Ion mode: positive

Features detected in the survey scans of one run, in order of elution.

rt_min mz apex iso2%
17.17 698.226 3.9e1 -
17.17 548.511 3.6e1 -
17.17 534.508 3.3e1 -
17.17 579.558 2.8e1 -
17.17 484.486 1.7e1 -
17.17 703.692 1.6e1 -
17.18 630.600 4.1e1 -
17.18 419.320 3.4e1 -
17.18 603.554 3.2e1 -
17.18 561.515 3.0e1 -
17.18 686.670 2.3e1 -
17.18 511.503 2.1e1 -
17.18 708.729 1.9e1 -
17.18 695.741 1.8e1 -
17.18 215.131 1.8e1 -
17.18 491.437 1.5e1 -
17.18 492.466 1.5e1 -
17.18 473.384 1.3e1 -
17.19 684.210 5.5e1 -
17.19 624.645 4.2e1 -
17.19 685.212 4.1e1 -
17.19 226.957 3.4e1 -
17.19 551.536 3.4e1 -
17.19 686.205 2.4e1 -
17.19 304.982 1.1e1 -
17.19 444.346 1.0e1 -
17.20 568.584 5.2e1 -
17.20 574.541 4.7e1 -
17.20 678.683 4.4e1 -
17.20 588.544 4.3e1 -
17.20 413.267 3.1e1 -
17.20 520.485 2.9e1 -
17.20 591.557 2.8e1 -
17.20 496.488 2.5e1 -
17.21 566.570 6.1e1 -
17.21 531.469 2.9e1 -
17.21 702.678 2.9e1 -
17.21 500.519 1.4e1 -
17.22 538.532 5.4e1 -
17.22 666.678 3.6e1 -
17.22 656.615 3.1e1 -
17.22 633.625 2.9e1 -
17.22 702.701 2.7e1 -
17.22 555.578 2.1e1 -
17.22 643.628 1.3e1 -
17.23 536.523 5.0e1 -
17.23 554.562 5.0e1 -
17.23 649.641 3.8e1 -
17.23 672.648 3.3e1 -
17.23 506.467 2.8e1 -
17.23 670.634 2.7e1 -
17.23 523.508 2.0e1 -
17.23 505.454 1.9e1 -
17.23 550.533 5.0e1 -
17.23 623.631 3.7e1 -
17.23 535.504 3.1e1 -
17.23 512.522 2.5e1 -
17.23 529.446 1.9e1 -
17.23 452.414 1.5e1 -
17.24 524.523 4.5e1 -
17.24 664.669 4.2e1 -
17.24 508.484 2.5e1 -
17.24 129.991 1.8e1 -
17.24 190.912 1.3e1 -
17.25 660.649 5.0e1 -
17.25 562.530 4.6e1 -
17.25 548.514 4.4e1 -
17.25 182.196 3.4e1 -
17.25 647.617 2.9e1 -
17.25 565.540 2.8e1 -
17.25 158.965 2.6e1 -
17.25 443.327 2.6e1 -
17.25 170.098 1.4e1 -
17.25 124.092 1.2e1 -
17.26 618.589 5.7e1 -
17.26 526.535 4.6e1 -
17.26 677.663 2.9e1 -
17.26 545.502 2.1e1 -
17.26 215.127 1.8e1 -
17.26 701.678 1.5e1 -
17.26 111.020 1.1e1 -
17.27 590.570 6.1e1 -
17.27 648.639 5.6e1 -
17.27 586.542 2.9e1 -
17.27 480.453 1.8e1 -
17.28 339.351 4.4e1 -
17.28 510.501 3.3e1 -
17.28 600.544 3.3e1 -
17.28 654.628 2.9e1 -
17.28 519.466 2.8e1 -
17.28 734.738 2.1e1 -
17.28 632.606 5.3e1 -
17.28 646.627 5.0e1 -
17.28 602.554 4.1e1 -
17.28 555.565 2.0e1 -
17.28 543.465 1.7e1 -
17.29 635.622 3.6e1 -
17.29 674.660 3.5e1 -
17.29 551.528 3.5e1 -
17.29 587.543 2.4e1 -
